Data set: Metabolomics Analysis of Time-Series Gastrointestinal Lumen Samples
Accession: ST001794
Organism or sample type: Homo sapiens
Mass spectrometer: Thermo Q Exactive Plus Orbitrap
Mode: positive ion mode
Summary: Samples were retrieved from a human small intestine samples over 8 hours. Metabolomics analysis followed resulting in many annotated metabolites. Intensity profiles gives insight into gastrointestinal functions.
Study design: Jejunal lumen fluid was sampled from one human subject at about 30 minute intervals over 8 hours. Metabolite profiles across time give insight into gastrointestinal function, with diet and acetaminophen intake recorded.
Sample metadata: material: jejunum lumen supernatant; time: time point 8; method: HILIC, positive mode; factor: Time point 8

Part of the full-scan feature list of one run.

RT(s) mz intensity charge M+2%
538 577.2249 3.2e5 - -
538 118.0865 2.3e6 - -
538 230.1144 5.5e5 - -
538 555.2422 5.0e5 1 -
538 483.2573 3.4e5 - -
538 379.0858 3.3e5 - -
538 383.2048 3.1e5 - -
538 519.2048 3.1e5 1 -
539 367.1222 2.1e6 1 1
539 75.1000 1.2e6 - -
539 216.0638 7.3e5 - -
539 226.0804 9.0e5 - -
539 183.0868 5.6e5 - -
539 390.1987 3.2e5 - -
539 264.1198 3.2e5 - -
540 85.0286 1.3e6 - -
540 709.2310 6.1e5 1 -
540 568.1978 6.0e5 1 -
540 362.1671 3.1e5 - -
540 274.2132 2.8e5 - -
540 448.2565 2.6e5 - -
540 97.0287 1.5e6 - -
540 561.2152 3.5e5 - -
540 546.2157 3.4e5 - -
540 187.0718 2.9e5 - -
541 381.0804 5.2e5 - -
541 217.1550 3.2e5 - -
541 626.2096 3.1e5 - -
541 600.3731 9.0e5 - -
541 268.1399 9.0e5 1 -
541 387.1619 3.2e5 - -
541 555.2901 1.3e6 1 4
541 301.1515 3.7e5 - -
541 317.2193 2.7e5 - -
541 320.1459 2.7e5 - -
542 102.1280 1.5e6 - -
542 141.0007 2.5e6 - -
542 340.1988 3.6e5 - -
542 345.1777 3.3e5 - -
542 367.1597 3.3e5 - -
